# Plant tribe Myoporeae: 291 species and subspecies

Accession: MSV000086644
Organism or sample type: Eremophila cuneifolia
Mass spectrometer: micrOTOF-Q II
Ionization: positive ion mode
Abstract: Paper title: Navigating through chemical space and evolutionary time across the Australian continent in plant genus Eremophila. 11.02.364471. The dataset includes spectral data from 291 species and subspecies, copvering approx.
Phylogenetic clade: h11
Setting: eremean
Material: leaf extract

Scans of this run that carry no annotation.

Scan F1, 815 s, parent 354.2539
71.048 26
71.086 10
83.085 11
93.070 8
99.083 8
105.071 70
109.102 21
111.115 12
113.130 8
119.085 8
123.118 9
125.131 10
127.111 34
131.087 68
133.100 12
143.086 40
144.091 11
145.101 100
146.105 14
157.099 30
159.116 19
171.114 38
172.120 10
173.137 9
179.126 8
185.130 25
187.146 46
188.149 9
199.146 55
203.182 9
255.211 43
256.215 11
273.223 71
274.227 11
301.209 33
302.205 8

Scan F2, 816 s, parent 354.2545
69.069 20
71.048 20
71.085 10
91.055 13
97.102 9
105.070 59
109.101 16
111.114 12
113.096 13
117.069 12
119.086 9
127.111 39
131.085 97
132.094 9
133.102 14
143.089 42
144.088 12
145.102 100
146.108 11
147.117 14
157.103 34
159.120 21
161.097 8
171.118 56
172.117 14
185.135 29
187.148 82
188.149 13
199.150 33
213.163 12
255.211 83
256.206 11
256.246 8
273.223 76
274.227 15
301.221 21

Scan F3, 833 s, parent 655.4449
69.074 8
127.111 9
131.084 11
143.085 10
145.100 19
161.112 6
185.124 6
187.144 6
199.145 11
203.096 8
255.211 28
256.216 12
273.221 76
274.219 19
275.256 6
283.205 7
300.206 8
301.217 100
302.117 6
302.218 18
309.257 6
319.222 20
573.574 6
601.429 13
602.435 9
619.439 79
620.446 41
621.401 9
637.445 42
638.429 18
638.480 18
655.454 32

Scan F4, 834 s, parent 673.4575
105.067 8
109.101 7
131.086 9
145.099 11
173.130 7
187.144 4
199.149 9
201.159 4
215.207 4
219.137 5
231.138 9
232.146 4
245.149 11
255.211 47
256.213 7
273.220 82
274.222 21
283.200 13
299.200 8
301.215 100
302.217 22
317.203 7
319.229 22
320.238 8
601.414 17
602.422 5
619.437 96
619.614 5
620.437 48
621.452 8
637.449 35
638.445 19
639.448 5
655.458 33
656.456 21
657.483 4

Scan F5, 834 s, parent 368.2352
69.069 9
71.047 8
81.068 8
95.092 10
109.101 18
119.090 8
121.101 10
127.109 14
133.102 11
135.120 7
147.123 5
151.111 5
159.117 6
165.055 8
173.055 5
175.075 21
185.134 11
187.080 7
188.115 10
195.118 5
201.131 8
211.112 6
227.105 7
269.177 8
297.194 11
298.172 5
305.204 11
307.259 6
315.196 100
316.197 28

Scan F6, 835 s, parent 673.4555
127.111 6
131.085 15
132.085 4
143.081 4
145.104 10
159.120 4
171.117 5
187.147 5
189.091 6
199.160 9
231.137 4
245.227 4
255.210 32
256.212 8
256.263 5
273.222 67
274.220 19
283.211 9
299.196 5
301.214 100
302.223 22
303.229 4
317.193 6
319.228 28
320.227 8
601.433 13
602.432 6
619.435 87
619.715 4
620.439 45
621.437 8
637.449 33
638.445 17
655.457 40
656.472 20
657.469 4

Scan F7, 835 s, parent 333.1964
69.070 5
71.049 10
83.086 4
109.097 4
121.063 3
127.112 14
128.113 3
147.042 6
147.082 3
163.077 5
173.058 6
175.078 6
185.059 7
187.075 10
188.082 9
201.098 4
213.094 4
227.105 4
229.123 5
241.119 7
242.125 3
271.200 4
297.183 11
298.182 4
315.195 100
316.201 14
317.209 5

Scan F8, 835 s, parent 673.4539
95.087 4
105.076 5
109.104 7
113.095 4
127.110 6
131.089 10
145.102 14
171.114 4
189.098 5
191.101 4
199.151 10
231.136 5
246.156 4
255.210 43
256.215 7
273.220 90
274.224 23
283.212 8
299.201 10
301.215 100
302.216 16
303.223 4
317.201 4
319.228 33
320.230 10
601.420 17
602.427 6
619.438 86
620.436 43
620.614 4
621.443 13
637.448 34
638.438 21
639.458 4
655.462 41
656.461 19

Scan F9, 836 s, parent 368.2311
69.071 5
71.048 10
105.073 5
107.088 5
109.101 5
117.069 4
119.082 7
121.100 5
123.111 4
127.114 20
139.162 4
149.086 5
165.055 9
173.061 5
173.152 5
175.073 6
177.085 5
184.101 4
185.141 4
188.090 4
189.097 4
190.089 6
191.112 7
193.081 9
203.154 4
207.169 5
229.119 5
231.174 7
241.116 5
271.212 4
277.250 8
297.185 7
315.194 100
316.197 24
331.214 4

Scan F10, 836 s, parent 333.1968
71.049 14
95.087 5
105.069 4
107.044 4
107.088 4
109.104 5
127.110 17
131.088 5
147.043 12
147.078 6
149.058 4
149.098 4
157.101 5
159.113 6
160.092 4
161.092 4
165.056 7
175.083 4
185.087 4
185.129 5
187.076 15
188.082 10
189.088 9
193.082 4
201.127 6
213.090 6
213.120 5
227.096 4
229.121 4
241.118 6
271.248 4
297.181 18
299.199 5
315.195 100
316.196 17
317.202 4

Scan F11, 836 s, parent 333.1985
69.070 7
71.049 22
81.072 4
105.071 6
107.081 5
109.101 7
127.110 26
127.143 5
135.119 5
147.042 12
147.078 7
149.097 5
157.097 5
159.117 4
165.051 6
175.076 14
185.061 8
187.076 16
188.081 10
189.089 9
193.084 4
203.062 4
203.100 7
205.085 6
211.167 4
213.090 7
227.104 5
229.124 7
241.126 8
245.153 4
297.183 16
298.195 7
299.193 4
315.197 100
316.199 29
317.207 7

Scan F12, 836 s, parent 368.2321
71.048 11
107.056 6
107.085 9
109.103 10
121.061 9
125.088 6
127.114 12
133.115 7
135.116 6
145.061 5
145.094 7
147.124 8
153.132 6
161.091 11
162.115 6
165.056 7
173.136 6
177.089 7
185.137 7
187.071 7
193.084 6
201.092 6
204.125 7
215.102 8
227.173 7
229.128 15
237.151 7
241.143 8
245.156 8
297.192 10
315.193 100
315.347 5
316.198 22

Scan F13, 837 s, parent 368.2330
71.047 9
100.875 5
109.116 9
121.063 5
121.098 10
127.111 16
128.119 6
133.102 6
135.115 14
147.116 7
163.065 6
175.079 8
183.112 8
187.079 15
189.153 7
193.089 6
199.077 5
200.105 5
231.121 5
237.120 5
297.223 11
315.193 100
316.196 22
317.204 5

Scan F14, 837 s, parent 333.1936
71.049 11
83.047 5
91.054 4
107.086 5
109.100 4
125.119 4
127.114 20
131.085 5
133.099 9
143.085 5
147.043 10
147.110 5
157.102 5
161.056 5
173.056 8
175.075 12
176.078 5
185.061 4
185.130 7
187.077 14
188.084 10
189.092 5
193.083 8
201.090 7
205.086 5
211.110 6
213.086 7
227.144 7
229.115 8
241.117 7
255.133 5
271.208 4
297.187 15
315.193 100
316.201 24
316.310 5

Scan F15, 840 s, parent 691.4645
131.087 11
143.083 9
145.103 11
157.102 5
187.150 6
189.090 11
199.155 8
201.160 7
231.135 10
245.144 12
255.213 26
256.208 8
256.247 10
273.221 74
274.224 24
283.203 6
299.194 9
300.194 7
301.218 100
301.358 7
302.219 20
302.301 5
317.218 5
319.228 45
320.244 8
601.430 20
602.453 6
619.434 81
620.436 48
620.637 6
621.442 12
637.441 54
638.445 27
639.465 5
655.463 14
656.457 10

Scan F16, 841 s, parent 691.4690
105.069 3
109.100 3
119.090 3
127.115 6
131.085 6
143.100 4
145.098 8
189.094 4
199.140 5
229.205 3
245.158 4
255.210 24
256.218 7
273.221 57
274.220 17
283.215 4
301.216 100
302.220 19
303.224 4
317.206 5
319.231 28
320.235 4
451.254 3
527.376 3
601.424 12
602.430 6
619.431 86
620.436 43
621.470 7
637.439 44
638.446 20
655.452 8
656.437 5
656.484 6

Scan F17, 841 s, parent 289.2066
69.069 4
91.055 11
95.083 4
105.067 10
109.105 4
109.127 4
119.045 4
123.040 4
124.043 4
131.085 10
137.061 7
144.109 4
145.067 4
145.102 4
147.112 6
149.130 3
159.084 16
163.076 19
177.091 100
178.093 16
187.147 4
191.108 19
192.111 3
203.173 4

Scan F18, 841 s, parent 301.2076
69.070 12
81.069 14
91.054 13
93.071 10
95.085 15
105.069 41
107.088 17
109.101 12
117.072 27
119.086 11
121.099 17
131.089 13
132.090 10
133.099 8
135.112 9
143.084 13
145.102 78
146.105 12
147.081 9
149.060 8
151.076 12
157.099 16
159.120 10
161.055 9
161.133 7
171.080 15
172.085 9
173.132 15
175.076 21
185.134 16
187.147 12
189.091 100
190.095 14
191.102 10
203.111 13
245.154 9

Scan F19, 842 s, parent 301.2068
69.068 10
71.083 8
79.053 15
81.069 12
91.054 19
93.067 9
95.085 25
105.070 25
107.085 21
109.100 10
117.069 20
119.084 13
131.083 20
135.116 8
137.065 7
143.085 13
145.101 91
146.105 19
147.079 9
147.115 8
149.066 10
157.103 8
159.117 11
161.137 12
163.148 8
171.084 8
173.131 12
175.077 27
185.138 7
187.148 7
189.090 100
190.094 13
199.147 12
201.131 10
203.106 17
245.151 13

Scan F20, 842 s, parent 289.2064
91.059 4
107.050 4
109.098 3
117.070 9
121.063 3
123.044 6
131.084 12
132.099 6
137.059 8
137.092 5
145.064 8
146.073 5
151.077 5
159.080 29
163.078 31
163.140 4
164.078 4
173.096 5
177.091 100
178.096 22
191.105 21
192.109 3
205.105 5

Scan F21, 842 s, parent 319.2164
69.069 12
81.069 26
85.064 61
91.056 12
93.071 11
95.085 29
105.070 62
107.085 27
109.100 29
117.071 17
119.086 16
121.068 11
127.111 19
129.068 10
131.086 17
132.092 11
133.099 29
143.085 52
145.099 56
147.084 11
147.113 15
149.058 16
157.105 23
158.104 11
159.118 19
171.116 29
173.132 100
174.136 14
185.134 16
187.147 23
199.148 36
201.130 15
219.145 16
245.149 10
255.207 14
273.218 21

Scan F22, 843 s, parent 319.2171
69.071 12
81.071 13
85.064 65
91.054 14
95.084 24
105.071 42
106.069 10
109.103 20
117.071 11
119.085 15
127.117 16
129.071 10
131.085 49
133.100 24
135.120 9
143.086 52
144.090 10
145.103 38
149.062 10
157.097 22
159.116 18
161.129 13
171.124 17
173.134 100
174.138 12
175.152 8
177.088 12
185.136 10
187.151 14
189.165 23
199.149 22
200.149 9
201.128 16
219.143 11
255.216 16
301.219 10

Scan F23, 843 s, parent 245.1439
79.054 7
81.069 9
91.055 36
93.071 9
95.084 19
103.055 8
105.070 47
107.052 7
107.084 15
109.108 9
117.072 21
119.084 10
121.063 15
121.101 8
123.085 7
128.062 15
129.068 70
131.084 78
132.094 7
133.100 21
142.076 13
143.086 99
144.085 20
145.106 20
147.125 10
157.102 89
158.106 15
161.096 11
161.134 7
171.118 11
173.129 28
175.145 8
197.133 9
199.148 100
200.150 10
217.158 9

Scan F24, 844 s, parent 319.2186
69.070 7
71.048 7
81.070 14
85.064 51
93.070 11
95.085 13
105.069 23
107.054 6
107.087 9
109.102 12
119.087 7
123.118 7
127.111 6
131.085 20
133.106 15
143.086 23
145.102 28
147.086 6
147.115 8
149.054 7
157.101 13
159.117 10
161.098 8
171.119 19
173.132 100
174.140 13
185.127 10
187.151 11
189.090 6
189.164 6
191.107 5
199.147 19
219.131 7
255.207 15
273.215 7
301.209 7

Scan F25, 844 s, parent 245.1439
69.068 8
81.073 11
91.054 45
92.060 6
93.068 18
95.087 21
105.070 44
107.085 9
109.098 22
111.011 5
111.082 6
117.071 20
119.091 9
121.071 9
121.101 15
128.065 8
129.070 30
131.086 52
131.130 6
132.094 10
133.101 27
141.074 7
143.085 100
144.089 14
145.100 14
147.114 12
155.090 6
157.100 96
161.095 5
171.117 8
173.134 8
175.135 6
189.164 12
199.151 75
200.155 12
217.167 5

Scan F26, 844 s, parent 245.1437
67.055 13
69.034 6
69.068 9
81.070 13
91.055 21
92.059 8
95.082 13
105.071 42
107.085 7
109.103 16
117.068 15
119.084 14
121.063 18
121.104 18
128.066 15
129.069 32
131.086 40
132.090 10
133.100 15
143.086 100
144.091 9
145.101 11
147.118 10
155.059 6
156.094 6
157.101 77
158.103 8
159.149 9
160.121 6
161.095 7
171.115 8
173.130 14
175.145 7
189.168 7
199.149 72
200.150 16

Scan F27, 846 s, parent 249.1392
57.071 5
80.065 3
81.069 6
85.066 33
86.076 4
95.013 100
96.015 6
147.075 4
149.057 4
165.091 11

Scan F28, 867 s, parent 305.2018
69.072 7
81.069 8
94.072 3
95.088 12
105.070 7
107.084 5
109.066 9
109.100 17
119.083 8
121.102 6
123.045 53
123.117 7
123.142 4
124.046 6
133.101 12
135.141 3
137.061 100
137.126 4
138.066 8
139.074 3
145.101 4
147.142 7
151.143 4
161.080 4
163.070 8
164.076 4
175.067 4
176.079 3
177.090 6
177.164 4
189.164 6
201.165 4
213.170 4
215.155 4
258.223 3
285.207 4

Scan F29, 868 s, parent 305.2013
67.055 3
71.049 4
79.052 7
81.071 18
85.063 6
91.054 3
95.085 5
107.051 4
107.084 5
109.062 13
109.101 12
110.101 5
119.085 10
121.100 7
123.045 55
124.049 8
133.101 6
137.060 100
138.065 9
149.059 7
159.128 6
161.129 4
162.133 5
163.076 3
173.129 5
175.073 6
177.090 9
189.150 6
202.169 3
203.110 6
257.289 3

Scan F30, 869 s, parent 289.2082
79.050 8
93.073 11
95.082 6
107.082 10
109.103 7
117.066 7
119.088 7
123.044 7
131.087 18
145.071 10
147.117 8
159.078 26
160.083 7
163.077 46
173.101 6
175.171 7
177.092 100
178.095 19
191.102 20
192.105 5
199.158 7
